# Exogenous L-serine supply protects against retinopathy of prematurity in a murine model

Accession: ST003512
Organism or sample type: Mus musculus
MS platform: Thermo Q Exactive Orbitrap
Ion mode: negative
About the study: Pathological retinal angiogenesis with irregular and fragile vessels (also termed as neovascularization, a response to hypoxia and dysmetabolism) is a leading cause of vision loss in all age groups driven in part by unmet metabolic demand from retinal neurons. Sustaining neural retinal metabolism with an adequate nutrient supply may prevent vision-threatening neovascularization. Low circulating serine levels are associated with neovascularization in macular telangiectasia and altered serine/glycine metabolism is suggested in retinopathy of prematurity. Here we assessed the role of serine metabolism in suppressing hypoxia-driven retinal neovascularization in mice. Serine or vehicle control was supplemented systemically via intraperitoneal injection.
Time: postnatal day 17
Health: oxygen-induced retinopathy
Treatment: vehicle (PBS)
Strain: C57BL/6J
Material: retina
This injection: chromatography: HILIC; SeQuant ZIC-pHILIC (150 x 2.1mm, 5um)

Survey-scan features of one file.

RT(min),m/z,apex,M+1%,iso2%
8.95,312.9071,1.0e5,27,46
8.95,209.9329,8.4e4,11,39
8.95,163.0613,8.1e4,-,-
8.95,276.9305,4.8e4,-,-
8.95,175.0612,3.6e4,-,-
8.95,257.9235,3.5e4,-,-
8.95,198.9529,3.0e4,-,-
8.95,300.9669,2.8e4,-,-
8.95,278.9738,1.6e4,-,-
8.95,187.1074,1.6e4,-,-
8.95,78.9578,1.4e4,-,-
8.95,222.9894,1.4e4,-,-
8.95,110.8976,1.3e4,-,-
8.95,275.9343,1.2e4,-,-
8.98,220.9697,9.2e4,-,-
8.98,288.9078,9.2e4,-,-
8.98,166.9823,8.1e4,-,-
8.98,233.9230,3.4e4,-,-
8.98,222.9667,3.4e4,-,-
8.98,287.9103,3.0e4,-,-
8.98,245.0419,2.8e4,-,-
8.98,234.9203,2.6e4,-,-
8.98,364.8879,2.2e4,-,-
8.98,160.0614,2.1e4,-,-
8.98,212.9271,1.9e4,-,-
8.98,310.9008,1.8e4,-,-
8.98,244.0218,1.7e4,-,-
8.98,292.8904,1.6e4,-,-
8.98,302.1346,1.2e4,-,-
8.98,217.0286,1.2e4,-,-
9.00,256.0582,9.9e4,-,-
9.00,195.0496,9.4e4,7,-
9.00,95.0602,4.8e4,-,-
9.00,215.0315,3.6e4,-,-
9.00,319.0571,2.8e4,-,-
9.00,280.9368,2.6e4,-,-
9.00,281.0260,2.4e4,-,-
9.00,293.0274,2.2e4,-,-
9.00,188.0914,1.6e4,-,-
9.00,215.1025,1.5e4,-,-
9.00,171.0397,1.4e4,-,-
9.00,175.0711,1.4e4,-,-
9.00,251.9799,1.2e4,-,-
9.02,226.0111,6.5e4,-,-
9.02,84.9499,5.8e4,-,-
9.02,209.0290,3.8e4,-,-
9.02,204.0323,2.9e4,-,-
9.02,258.0552,2.6e4,-,-
9.02,228.0080,2.3e4,-,-
9.02,210.9816,2.3e4,-,-
9.02,189.9988,2.2e4,-,-
9.02,278.0880,2.0e4,-,-
9.02,128.0088,1.6e4,-,-
9.02,255.0532,1.6e4,-,-
9.02,98.9478,1.5e4,-,-
9.02,161.0076,1.4e4,-,-
9.02,221.0588,1.2e4,-,-
9.04,136.8902,4.5e4,-,-
9.04,229.9955,3.9e4,-,-
9.04,340.0418,3.1e4,-,-
9.04,73.0282,1.6e4,-,-
9.06,623.1333,1.2e4,-,-
9.09,282.1696,8.5e4,10,-
9.09,162.0369,4.2e4,-,-
9.09,344.0391,2.5e4,-,-
9.09,134.0458,2.1e4,-,-
9.09,124.0060,2.0e4,-,-
9.09,255.8212,1.2e4,-,-
9.11,106.0599,1.3e4,-,-
9.11,137.0261,1.2e4,-,-
9.11,84.7057,1.2e4,-,-
9.13,133.0142,9.9e4,6,-
9.13,185.0112,6.1e4,-,-
9.13,211.0381,5.0e4,-,-
9.13,175.0613,4.8e4,-,-
9.13,108.0190,4.8e4,-,-
9.13,161.0455,3.2e4,-,-
9.13,201.0769,2.1e4,-,-
9.13,212.0929,1.7e4,-,-
9.13,345.0788,1.4e4,-,-
9.13,79.0289,1.2e4,-,-
9.13,88.0391,1.2e4,-,-
9.15,90.0085,6.9e4,-,-
9.15,848.2665,5.4e4,39,-
9.15,289.1028,5.0e4,-,-
9.15,116.0241,2.3e4,-,-
9.15,183.0662,2.1e4,-,-
9.15,173.0456,1.8e4,-,-
9.15,117.0193,1.6e4,-,-
9.15,193.0718,1.3e4,-,-
9.17,134.8647,7.7e4,-,-
9.17,320.0393,1.5e4,-,-
9.17,78.3846,1.3e4,-,-
9.20,304.0651,9.1e4,15,-
9.20,285.5348,1.8e4,-,-
9.20,226.0379,1.7e4,-,-
9.20,418.1206,1.3e4,-,-
9.20,84.7059,1.2e4,-,-
9.22,587.1569,3.8e4,-,-
9.22,134.0458,3.1e4,-,-
9.22,239.0024,3.1e4,-,-
9.22,327.0557,1.7e4,-,-
9.22,334.9904,1.5e4,-,-
9.22,437.0245,1.3e4,-,-
9.24,211.0000,8.7e4,-,-
9.24,316.9797,1.3e4,-,-
9.26,191.0547,7.8e4,-,-
9.26,252.0648,4.9e4,-,-
9.26,271.0563,1.9e4,-,-
9.28,163.0612,8.7e4,7,-
9.28,265.1470,4.8e4,-,-
9.28,149.0455,2.9e4,-,-
9.28,230.0657,2.1e4,-,-
9.28,258.0740,2.0e4,-,-
9.28,167.9780,1.9e4,-,-
9.30,165.9624,3.3e4,-,-
9.30,231.9402,1.2e4,-,-
9.35,194.9045,4.3e4,-,-
9.35,332.1241,4.2e4,21,-
9.35,152.9943,1.7e4,-,-
9.37,252.0536,2.6e4,-,-
9.37,194.9385,2.1e4,-,-
9.37,155.9454,1.4e4,-,-
9.39,95.9748,1.4e4,-,-
9.41,173.0820,1.6e4,-,-
9.41,166.0166,1.4e4,-,-
9.41,333.0486,1.3e4,-,-
9.43,94.9959,1.9e4,-,-
9.46,136.8617,1.0e5,-,-
9.46,221.0295,1.5e4,-,-
9.48,127.8959,8.6e4,-,-
9.48,223.7971,6.1e4,-,-
9.48,221.7993,5.1e4,-,-
9.50,208.9845,7.5e4,7,30
9.50,187.1074,1.7e4,-,-
9.50,83.0126,1.5e4,-,-
9.53,225.7946,3.3e4,-,-
9.55,151.0113,4.8e4,-,-
9.55,202.1071,4.8e4,9,-
9.55,178.0706,4.2e4,-,-
9.55,152.9944,2.1e4,-,-
9.55,187.0836,1.3e4,-,-
9.55,171.0049,1.2e4,-,-
9.57,146.0808,9.7e4,-,-
9.60,158.0443,5.2e4,-,-
9.60,175.0613,2.0e4,-,-
9.60,189.0770,1.8e4,-,-
9.60,161.0456,1.3e4,-,-
9.60,106.0594,1.2e4,-,-
9.62,247.0382,3.7e4,-,-
9.62,338.0475,3.0e4,-,-
9.62,183.0396,1.6e4,-,-
9.62,187.0612,1.3e4,-,-
9.62,137.0261,1.1e4,-,-
9.64,174.0394,5.1e4,8,-
9.66,664.1168,3.6e4,27,-
9.66,94.9624,1.9e4,-,-
9.66,106.0197,1.3e4,-,-
9.68,245.1130,3.9e4,10,-
9.68,173.9561,2.6e4,-,-
9.68,294.0279,2.0e4,-,-
9.68,174.9534,2.0e4,-,-
9.71,232.9234,2.6e4,-,-
9.71,194.9385,1.5e4,-,-
9.71,155.9455,1.3e4,-,-
9.74,290.0329,6.9e4,12,-
9.74,177.0390,1.2e4,-,-
9.74,294.0401,1.2e4,-,-
9.76,154.0495,4.0e4,-,-
9.76,181.0129,3.8e4,-,-
9.76,87.0439,2.3e4,-,-
9.76,203.0094,1.3e4,-,-
9.78,148.0614,9.3e4,7,-
9.78,195.0000,1.2e4,-,-
9.81,131.0350,6.9e4,-,-
9.81,281.0438,3.6e4,-,-
9.81,302.9571,2.5e4,-,-
9.81,331.0707,1.6e4,-,-
9.81,173.0439,1.6e4,-,-
9.81,241.8771,1.4e4,-,-
9.81,195.0286,1.3e4,-,-
9.83,95.9332,2.6e4,-,-
9.83,176.0549,1.4e4,-,-
9.85,237.8817,9.3e4,-,-
9.85,342.8969,6.2e4,-,-
9.85,239.8796,4.8e4,-,-
9.85,317.1131,3.8e4,-,-
9.85,344.8951,3.2e4,-,-
9.85,343.0392,2.0e4,-,-
9.88,211.0000,5.9e4,-,-
9.88,93.0333,5.6e4,-,-
9.88,393.1487,5.2e4,12,-
9.88,140.9825,3.0e4,-,-
9.88,208.9333,2.2e4,-,-
9.88,212.0745,1.9e4,-,-
9.88,372.0922,1.8e4,-,-
9.88,218.0212,1.8e4,-,-
9.88,405.1032,1.7e4,-,-
9.88,161.0553,1.7e4,-,-
9.88,260.0223,1.6e4,-,-
9.88,257.0518,1.4e4,-,-
9.88,318.0754,1.3e4,-,-
9.91,354.0307,1.0e5,-,-
9.91,194.9045,9.8e4,-,-
9.91,163.0387,6.0e4,-,-
9.91,254.0142,5.8e4,-,-
9.91,119.0489,4.7e4,-,-
9.91,320.0910,3.7e4,-,-
9.91,272.0436,2.2e4,-,-
9.91,364.0579,1.8e4,-,-
9.91,94.9963,1.7e4,-,-
9.91,195.9045,1.4e4,-,-
9.91,99.9245,1.3e4,-,-
9.93,114.0296,3.6e4,-,-
9.93,399.0950,2.8e4,-,-
9.93,354.0819,2.1e4,-,-
9.93,175.0593,1.8e4,-,-
9.93,241.0930,1.4e4,-,-
9.93,181.0624,1.3e4,-,-
9.93,115.0387,1.3e4,-,-
9.95,189.0891,5.3e4,-,-
9.95,151.0598,3.2e4,-,-
9.95,360.0915,2.9e4,-,-
9.95,117.9273,2.1e4,-,-
9.95,307.0658,1.7e4,-,-
9.95,191.0659,1.6e4,-,-
9.95,273.9411,1.2e4,-,-
9.97,197.0111,5.3e4,-,-
9.97,232.0814,2.5e4,-,-
9.97,97.0031,2.1e4,-,-
9.99,378.0793,4.9e4,-,-
9.99,356.9747,2.5e4,-,-
9.99,341.0713,1.2e4,-,-
9.99,371.0818,1.2e4,-,-
10.01,216.8289,4.2e4,-,-
10.01,265.1467,2.5e4,-,-
10.01,134.0457,1.5e4,-,-
10.01,243.1450,1.3e4,-,-
10.03,367.0506,8.7e4,-,-
10.03,365.0348,2.8e4,-,-
10.03,253.0488,1.7e4,-,-
10.03,175.1067,1.6e4,-,-
10.03,238.0193,1.5e4,-,-
10.03,84.7069,1.5e4,-,-
10.03,69.9167,1.4e4,-,-
10.06,134.8634,1.0e5,-,-
10.06,113.0230,6.0e4,-,-
10.06,136.8618,5.7e4,-,-
10.06,274.9491,5.7e4,-,-
10.06,189.0028,4.5e4,-,-
10.06,372.0593,4.1e4,-,-
10.06,99.0075,3.9e4,-,-
10.06,394.0413,3.5e4,-,-
10.06,209.0289,3.5e4,-,-
10.06,375.0012,3.4e4,-,-
10.06,152.0373,2.8e4,-,-
10.06,79.9561,2.4e4,-,-
10.06,236.0223,1.9e4,-,-
10.06,86.9927,1.3e4,-,-
10.06,69.9179,1.2e4,-,-
10.08,501.2153,8.5e4,32,-
10.08,203.8676,4.3e4,-,-
10.08,134.8647,4.2e4,-,-
10.08,197.0052,4.0e4,-,-
10.08,437.0188,3.8e4,-,-
10.08,473.1836,3.4e4,22,-
10.08,393.0120,3.1e4,-,-
10.08,256.9383,2.6e4,-,-
10.08,78.3846,2.5e4,-,-
10.08,127.0023,2.3e4,-,-
10.08,224.8022,2.1e4,-,-
10.08,175.9843,1.9e4,-,-
10.08,278.9973,1.9e4,-,-
10.08,350.0478,1.9e4,-,-
10.08,73.0282,1.8e4,-,-
10.08,330.9784,1.8e4,-,-
10.08,436.0225,1.6e4,-,-
10.08,69.9173,1.6e4,-,-
10.08,88.4885,1.6e4,-,-
10.08,134.0418,1.5e4,-,-
10.08,415.0456,1.5e4,-,-
10.08,136.8603,1.4e4,-,-
10.08,353.9528,1.4e4,-,-
10.08,272.9222,1.4e4,-,-
10.08,254.0005,1.4e4,-,-
10.08,115.5772,1.4e4,-,-
10.08,263.9564,1.4e4,-,-
10.08,284.0878,1.4e4,-,-
10.08,279.6672,1.2e4,-,-
10.10,487.1995,1.0e5,32,-
10.10,515.2309,6.3e4,25,-
10.10,205.8313,4.7e4,-,-
10.10,314.0175,4.6e4,-,-
10.10,203.8331,4.4e4,-,-
10.10,205.8657,4.2e4,-,-
10.10,285.0208,4.1e4,-,-
10.10,266.0658,3.4e4,-,-
10.10,302.0983,3.2e4,-,-
10.10,202.0707,3.2e4,-,-
10.10,372.0298,3.2e4,-,-
10.10,571.0516,2.4e4,-,-
10.10,78.3842,2.2e4,-,-
10.10,84.7055,2.1e4,-,-
10.10,100.6801,1.7e4,-,-
10.10,85.9992,1.6e4,-,-
10.10,226.8000,1.5e4,-,-
10.10,565.0350,1.4e4,-,-
10.10,629.2523,1.3e4,-,-
10.10,67.6380,1.2e4,-,-
10.13,290.0869,7.2e4,-,-
10.13,128.0703,7.1e4,-,-
10.13,389.0116,3.1e4,-,-
10.13,385.0614,3.0e4,-,-
10.13,216.9445,2.4e4,-,-
10.13,84.7062,1.6e4,-,-
10.13,230.9810,1.4e4,-,-
10.13,221.9138,1.4e4,-,-
10.13,368.0538,1.3e4,-,-
10.13,327.0856,1.3e4,-,-
10.15,173.0077,5.8e4,-,-
10.15,130.0397,4.8e4,-,-
10.15,175.0606,2.7e4,-,-
10.15,160.0502,1.7e4,-,-
10.15,172.0615,1.6e4,-,-
10.15,94.9629,1.5e4,-,-
10.15,218.0293,1.5e4,-,-
10.15,78.3851,1.3e4,-,-
10.15,88.4891,1.2e4,-,-
10.17,174.9801,4.8e4,-,-
10.17,99.0438,4.6e4,-,-
10.17,337.0767,4.4e4,-,-
10.17,391.9774,3.5e4,-,-
10.17,167.9582,1.5e4,-,-
10.17,177.0389,1.3e4,-,-
10.19,346.0547,5.3e4,-,-
10.19,293.9227,2.0e4,-,-
10.19,219.9368,1.4e4,-,-
10.19,135.0437,1.3e4,-,-
10.21,80.9639,8.3e4,-,-
10.21,237.9271,1.5e4,-,-
10.24,231.0610,5.3e4,-,-
10.24,187.0232,1.2e4,-,-
10.26,261.0717,3.8e4,-,-
10.26,100.9843,1.6e4,-,-
10.26,168.0265,1.3e4,-,-
10.28,200.0550,5.7e4,-,-
10.28,309.1081,5.4e4,14,-
10.28,183.0397,3.2e4,-,-
10.28,199.9501,2.1e4,-,-
10.28,202.0472,2.0e4,-,-
10.28,139.0499,1.5e4,-,-
10.28,187.0611,1.4e4,-,-
10.28,169.0605,1.3e4,-,-
10.30,128.0339,1.1e5,-,-
10.30,145.0506,7.3e4,8,-
10.30,131.0349,6.7e4,-,-
10.30,121.0506,5.5e4,-,-
10.30,163.0611,5.4e4,-,-
10.30,144.0652,4.6e4,-,-
10.30,102.0548,3.6e4,-,-
10.30,105.0445,3.6e4,-,-
10.30,148.0501,3.4e4,-,-
10.30,90.0085,3.3e4,-,-
10.30,134.0345,2.7e4,-,-
10.30,159.0663,2.4e4,-,-
10.30,81.0445,2.3e4,-,-
10.30,108.0190,2.1e4,-,-
10.30,210.0370,1.5e4,-,-
10.30,116.0240,1.3e4,-,-
10.30,173.0820,1.2e4,-,-
10.32,170.0444,2.6e4,-,-
10.32,191.0545,1.6e4,-,-
10.35,115.0428,6.4e4,-,-
10.35,366.0489,3.3e4,-,-
10.35,194.0236,3.1e4,-,-
10.35,227.0218,1.4e4,-,-
10.37,195.9044,2.6e4,-,-
10.37,211.9985,2.3e4,-,-
10.37,213.0061,2.0e4,-,-
10.37,292.8904,1.6e4,-,-
10.37,288.1190,1.5e4,-,-
10.37,99.9244,1.5e4,-,-
10.37,193.0702,1.5e4,-,-
10.37,181.0127,1.5e4,-,-
10.40,101.0231,7.0e4,-,-
10.40,196.9929,5.7e4,-,-
10.40,346.0546,4.2e4,-,-
10.40,173.9561,3.7e4,12,-
10.40,232.9234,3.6e4,-,-
10.40,117.9273,2.9e4,-,-
10.40,174.9535,2.2e4,-,-
10.40,226.9951,1.7e4,-,-
10.40,155.9455,1.7e4,-,-
10.40,254.0142,1.5e4,-,-
10.40,202.0343,1.5e4,-,-
10.40,134.9717,1.4e4,-,-
10.40,183.9986,1.3e4,-,-
10.44,241.0106,8.6e4,-,-
10.44,383.1134,6.5e4,18,-
10.44,240.0170,3.6e4,-,-
